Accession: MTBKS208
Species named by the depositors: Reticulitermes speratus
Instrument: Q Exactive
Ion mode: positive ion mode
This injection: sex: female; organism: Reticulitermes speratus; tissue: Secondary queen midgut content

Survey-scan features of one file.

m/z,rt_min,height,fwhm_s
336.3108,13.67,8.6e4,10
319.2841,13.67,3.8e4,10
917.5743,13.70,2.8e4,31
832.2419,13.70,2.3e4,57
512.3313,13.75,2.6e4,27
304.1932,13.75,2.3e4,24
828.5169,13.78,2.8e4,93
351.3299,13.78,2.6e4,67
313.0370,13.81,4.9e4,39
350.9462,13.81,2.4e4,12
282.2791,13.84,4.6e4,173
309.9483,13.84,3.4e4,15
329.9183,13.84,2.3e4,17
784.4898,13.86,2.8e4,15
658.5106,13.89,5.6e4,47
326.3053,13.89,2.9e4,10
304.2336,13.95,2.7e4,17
273.2210,13.95,2.6e4,12
335.9716,13.95,2.6e4,19
327.9533,13.98,3.0e4,29
311.9457,13.98,2.3e4,50
394.3527,14.01,3.8e4,146
386.2538,14.01,2.8e4,45
350.3264,14.03,1.1e5,43
615.4875,14.03,2.6e4,33
794.3245,14.06,3.2e4,53
333.3000,14.06,2.9e4,39
282.9049,14.06,2.7e4,14
446.2914,14.09,5.2e4,12
510.3554,14.09,3.1e4,12
555.3539,14.09,2.9e4,80
380.9481,14.09,2.4e4,53
225.1315,14.09,2.3e4,18
376.3185,14.12,1.1e5,11
502.2904,14.12,9.2e4,10
399.3947,14.12,6.3e4,7
304.2299,14.12,5.0e4,51
518.2645,14.12,3.0e4,7
653.4151,14.12,2.9e4,69
570.4578,14.15,7.6e4,50
392.9938,14.15,2.3e4,57
304.3026,14.15,2.3e4,43
502.3163,14.21,6.4e4,9
335.2220,14.21,2.6e4,53
323.9317,14.23,2.7e4,143
233.9597,14.25,3.0e4,41
485.3089,14.25,2.5e4,9
303.1147,14.28,3.8e4,56
526.4317,14.31,8.9e4,44
614.4840,14.31,5.9e4,47
299.2580,14.31,2.3e4,246
304.2665,14.34,4.5e4,24
571.4613,14.39,3.5e4,45
784.4904,14.39,2.3e4,31
436.3422,14.42,3.0e4,63
482.4054,14.45,8.8e4,39
794.3249,14.45,3.1e4,12
401.7636,14.51,3.1e4,36
343.2843,14.51,2.7e4,96
290.2769,14.51,2.5e4,31
249.9436,14.51,2.4e4,99
374.3030,14.53,4.0e4,11
251.0468,14.53,2.3e4,25
338.9073,14.53,2.3e4,12
323.9571,14.56,2.6e4,48
544.3375,14.58,4.1e4,15
390.2769,14.58,3.2e4,9
828.5167,14.58,2.6e4,69
480.2341,14.61,3.4e4,34
687.2023,14.61,2.5e4,15
438.3790,14.64,5.9e4,53
355.1054,14.64,2.9e4,46
288.9931,14.64,2.6e4,118
285.2060,14.64,2.5e4,62
474.1356,14.64,2.5e4,34
333.9744,14.66,3.0e4,43
653.4151,14.69,3.3e4,34
226.0121,14.69,2.3e4,28
371.3156,14.72,2.4e4,78
336.9093,14.72,2.3e4,113
468.3044,14.77,7.3e4,43
245.2263,14.77,6.5e4,11
318.2193,14.77,4.7e4,11
676.2979,14.77,3.1e4,143
283.8995,14.77,2.4e4,45
241.2036,14.77,2.3e4,58
297.2900,14.80,1.0e5,11
302.2454,14.80,2.8e4,7
832.2406,14.80,2.6e4,48
364.2159,14.80,2.4e4,12
794.3248,14.80,2.3e4,22
349.8922,14.80,2.3e4,12
325.3214,14.84,4.5e4,7
512.3309,14.84,2.9e4,131
305.2423,14.84,2.4e4,28
244.1906,14.84,2.2e4,25
279.0416,14.87,2.9e4,24
251.1433,14.89,1.2e5,1461
492.3237,14.89,4.1e4,11
422.2902,14.91,2.9e4,135
392.9937,14.91,2.4e4,56
349.9973,14.91,2.2e4,8
312.3624,14.97,4.0e4,14
518.2647,14.97,3.3e4,10
354.9321,15.00,2.5e4,130
425.9142,15.00,2.4e4,54
502.2905,15.03,9.1e4,13
674.4395,15.05,6.6e4,35
304.2299,15.05,4.4e4,24
510.3555,15.07,2.4e4,12
297.2423,15.10,2.3e4,40
746.5630,15.13,2.8e4,23
298.8774,15.13,2.6e4,63
474.1357,15.13,2.4e4,28
530.2855,15.16,6.7e4,12
675.4428,15.16,3.2e4,28
565.3626,15.19,3.0e4,104
345.9401,15.25,2.3e4,29
304.2665,15.30,5.4e4,18
687.2019,15.30,3.3e4,41
476.3065,15.30,3.3e4,65
238.0946,15.30,2.5e4,41
292.0282,15.30,2.4e4,99
414.2698,15.33,3.3e4,69
343.2843,15.33,2.4e4,78
513.8427,15.33,2.3e4,44
341.9046,15.36,3.1e4,21
379.7503,15.36,2.4e4,9
465.1444,15.38,2.7e4,107
251.1852,15.38,2.2e4,46
262.1652,15.40,2.4e4,45
274.0178,15.40,2.4e4,254
252.1466,15.40,2.3e4,58
585.2952,15.40,2.2e4,15
330.9661,15.43,6.0e4,338
794.3245,15.43,2.6e4,10
335.9715,15.43,2.3e4,94
284.9356,15.45,2.3e4,56
390.3366,15.54,3.3e4,37
632.3926,15.54,2.5e4,32
247.0864,15.57,2.7e4,78
306.9824,15.64,2.4e4,21
346.9844,15.64,2.4e4,31
261.9175,15.67,3.7e4,18
240.9302,15.70,2.3e4,32
327.9533,15.72,2.3e4,43
238.9523,15.72,2.3e4,35
453.2064,15.75,5.2e4,118
653.4156,15.83,2.9e4,85
326.9968,15.83,2.2e4,67
372.2567,15.86,8.2e4,13
423.7769,15.86,5.2e4,20
389.2832,15.86,5.0e4,8
794.3242,15.86,2.9e4,33
335.2219,15.86,2.8e4,51
235.1904,15.86,2.8e4,35
960.5958,15.86,2.5e4,16
224.1517,15.86,2.3e4,45
285.2212,15.88,9.9e4,11
279.2318,15.88,2.2e4,83
746.5626,15.92,3.4e4,58
784.4909,15.92,2.8e4,31
480.2343,15.92,2.6e4,19
917.5726,15.92,2.3e4,32
510.3557,15.92,2.3e4,10
555.3541,15.94,2.9e4,10
239.1278,15.97,3.2e4,78
468.3044,15.99,6.9e4,42
286.9267,15.99,2.9e4,68
309.1642,15.99,2.5e4,16
296.9709,16.02,2.8e4,23
397.3314,16.05,2.3e4,25
516.3687,16.07,4.1e4,28
832.2412,16.07,3.3e4,59
335.0327,16.07,2.6e4,21
310.9774,16.07,2.5e4,114
273.2212,16.10,1.0e5,11
304.2714,16.10,2.5e4,16
251.2005,16.13,2.7e4,21
784.4905,16.13,2.5e4,16
430.3891,16.16,3.5e4,23
342.9630,16.16,2.6e4,22
697.4410,16.16,2.5e4,10
428.3734,16.19,9.5e4,10
555.3539,16.19,3.6e4,23
332.2795,16.24,5.6e4,19
480.2342,16.24,4.2e4,19
251.0370,16.24,2.2e4,55
660.2738,16.24,2.2e4,40
304.2299,16.27,5.3e4,68
702.5362,16.30,2.5e4,14
328.9152,16.33,4.3e4,17
327.9193,16.33,2.3e4,83
446.1206,16.33,2.3e4,105
430.2436,16.36,2.4e4,87
371.1674,16.36,2.3e4,10
380.9479,16.36,2.2e4,10
284.3312,16.38,2.4e4,17
390.3129,16.44,7.8e4,10
392.9938,16.44,3.0e4,35
392.3093,16.47,2.8e4,19
371.3157,16.47,2.5e4,101
306.8941,16.47,2.2e4,30
650.4395,16.50,6.4e4,58
304.2641,16.52,4.5e4,18
828.5167,16.52,2.7e4,30
682.3632,16.55,1.1e5,7
675.2615,16.55,9.1e4,10
697.3634,16.55,7.5e4,8
659.2893,16.55,5.6e4,7
386.2537,16.59,2.8e4,90
316.9864,16.61,3.1e4,29
343.2843,16.61,2.4e4,78
304.2665,16.64,5.3e4,17
443.2693,16.64,2.6e4,11
512.3310,16.64,2.5e4,14
335.9713,16.66,2.8e4,33
298.8774,16.70,2.4e4,52
279.2318,16.73,2.5e4,35
414.1730,16.73,2.5e4,24
256.0869,16.75,1.1e5,450
354.3365,16.75,6.3e4,15
377.0184,16.75,3.0e4,113
692.4509,16.75,2.7e4,15
241.2036,16.77,2.8e4,76
491.2922,16.80,2.9e4,8
540.4473,16.80,2.6e4,38
508.3186,16.80,2.5e4,8
304.2299,16.83,5.1e4,43
270.2791,16.83,4.5e4,58
332.0682,16.83,3.4e4,94
336.9092,16.86,2.6e4,97
338.9071,16.86,2.4e4,119
573.9004,16.89,9.6e4,31
350.9824,16.89,7.2e4,26
513.8425,16.89,5.0e4,14
317.9354,16.89,4.3e4,12
378.9781,16.89,3.6e4,21
359.9471,16.89,3.0e4,70
304.1910,16.89,2.5e4,50
433.8415,16.89,2.5e4,13
310.9774,16.89,2.4e4,38
318.2276,16.89,2.2e4,38
554.8693,16.89,2.2e4,13
422.2902,16.93,2.5e4,37
328.2846,16.96,2.4e4,53
266.9380,16.99,4.7e4,68
653.4151,16.99,3.2e4,53
496.4211,16.99,3.0e4,33
401.7636,16.99,2.7e4,91
352.3209,17.03,3.0e4,9
271.1440,17.03,2.7e4,42
423.4309,17.05,2.9e4,13
245.9451,17.08,2.6e4,135
330.9766,17.11,2.6e4,288
435.3947,17.14,6.1e4,10
524.3715,17.14,2.4e4,6
346.9844,17.16,2.4e4,62
452.3944,17.19,2.8e4,10
392.9938,17.21,2.7e4,43
385.2197,17.21,2.6e4,118
306.8939,17.30,2.2e4,10
740.4644,17.33,3.2e4,47
376.3185,17.33,2.8e4,7
420.3190,17.33,2.4e4,32
321.2060,17.33,2.3e4,22
480.2344,17.36,2.4e4,11
238.0151,17.38,6.3e4,101
342.9627,17.38,2.6e4,24
512.3307,17.43,3.1e4,34
305.2424,17.43,2.6e4,26
357.2359,17.46,3.9e4,20
342.2638,17.46,3.1e4,96
401.7638,17.46,2.4e4,13
380.9479,17.48,2.3e4,59
261.9174,17.51,2.8e4,17
540.4470,17.51,2.3e4,6
242.9254,17.54,2.6e4,46
422.2900,17.54,2.3e4,18
287.0738,17.57,6.3e4,452
702.5363,17.57,2.4e4,10
292.0283,17.57,2.3e4,12
677.4586,17.60,1.2e5,48
304.2300,17.63,5.1e4,23
414.1730,17.63,2.3e4,26
300.0242,17.66,2.3e4,76
339.0452,17.66,2.3e4,18
397.3314,17.66,2.3e4,26
399.3943,17.69,7.6e4,9
332.2795,17.69,4.6e4,17
319.2995,17.69,3.7e4,8
496.4212,17.72,3.6e4,11
320.2069,17.72,2.5e4,47
474.1357,17.74,3.2e4,155
304.2666,17.77,5.3e4,16
587.3559,17.77,4.0e4,13
454.3892,17.79,7.7e4,9
676.2979,17.82,3.4e4,37
243.0428,17.82,2.6e4,66
379.0975,17.84,2.3e4,25
468.8053,17.84,2.2e4,12
233.9596,17.87,2.8e4,25
425.9147,17.87,2.7e4,142
696.4376,17.90,5.4e4,20
426.2893,17.90,4.6e4,7
335.9718,17.90,3.7e4,22
784.4902,17.90,3.4e4,72
240.9302,17.90,3.4e4,23
465.1443,17.90,3.3e4,41
288.2174,17.90,3.3e4,15
455.3057,17.90,2.9e4,8
251.0467,17.90,2.6e4,12
338.0088,17.90,2.4e4,41
441.2536,17.93,1.3e5,10
247.2420,17.93,8.0e4,8
382.2038,17.93,6.0e4,8
395.3635,17.93,5.8e4,8
407.2582,17.93,5.8e4,8
434.2190,17.93,5.1e4,8
499.2055,17.93,4.7e4,13
402.3160,17.93,4.2e4,7
377.0185,17.93,3.5e4,38
320.2349,17.93,3.3e4,15
828.5169,17.93,3.3e4,47
394.3527,17.93,3.1e4,29
414.2694,17.93,3.0e4,34
441.8881,17.93,2.9e4,10
653.4152,17.93,2.9e4,35
366.8656,17.93,2.9e4,25
239.1640,17.93,2.8e4,20
335.0328,17.93,2.7e4,34
349.8919,17.93,2.7e4,20
282.2928,17.96,6.9e4,9
490.3177,17.96,6.4e4,13
458.3055,17.96,3.2e4,9
430.2439,17.96,2.9e4,12
253.9874,17.96,2.8e4,66
350.8925,17.96,2.6e4,90
279.0322,17.96,2.3e4,88
401.2620,17.99,7.1e4,41
482.4053,17.99,3.8e4,27
335.2218,17.99,3.4e4,18
234.9465,17.99,2.8e4,63
292.0283,17.99,2.8e4,54
298.8776,17.99,2.4e4,57
229.1433,17.99,2.3e4,12
341.9046,18.01,3.1e4,194
304.1892,18.01,2.4e4,20
321.2060,18.07,2.4e4,27
304.2628,18.13,2.7e4,13
555.8552,18.16,2.5e4,10
365.8665,18.16,2.4e4,13
832.2404,18.19,2.2e4,29
282.9048,18.21,2.5e4,21
873.5463,18.21,2.4e4,27
514.3531,18.29,5.4e4,34
338.9071,18.31,2.5e4,55
304.3051,18.31,2.4e4,41
401.7636,18.31,2.4e4,15
422.3629,18.34,3.7e4,8
656.3899,18.34,2.6e4,23
357.7371,18.34,2.2e4,16
286.9266,18.37,3.7e4,25
513.8430,18.37,2.5e4,38
279.2318,18.37,2.5e4,32
372.8829,18.39,2.4e4,57
497.3263,18.45,3.2e4,45
794.3250,18.45,2.7e4,30
480.2341,18.45,2.4e4,27
327.9532,18.45,2.4e4,47
364.3418,18.45,2.3e4,16
281.2474,18.47,2.3e4,41
446.2913,18.50,4.2e4,26
349.9972,18.50,3.5e4,20
614.4838,18.50,2.5e4,32
318.2558,18.53,2.8e4,42
304.1947,18.53,2.3e4,11
410.2114,18.55,3.3e4,11
468.8052,18.55,2.3e4,6
482.3244,18.57,1.1e5,12
441.2526,18.57,6.4e4,9
427.2641,18.57,2.7e4,6
687.2019,18.57,2.5e4,42
487.3213,18.60,3.1e4,9
330.9156,18.60,2.5e4,27
304.2299,18.63,4.7e4,86
303.2894,18.66,4.8e4,8
291.9905,18.66,2.6e4,55
335.0327,18.66,2.5e4,85
330.0084,18.66,2.3e4,111
320.3159,18.68,5.2e4,10
304.2715,18.68,2.5e4,16
282.2791,18.70,1.3e5,23
446.1203,18.76,2.5e4,95
746.5628,18.76,2.5e4,25
229.0053,18.76,2.5e4,22
296.9707,18.76,2.4e4,32
828.5168,18.79,3.1e4,44
681.2532,18.79,3.0e4,134
480.2342,18.79,2.9e4,11
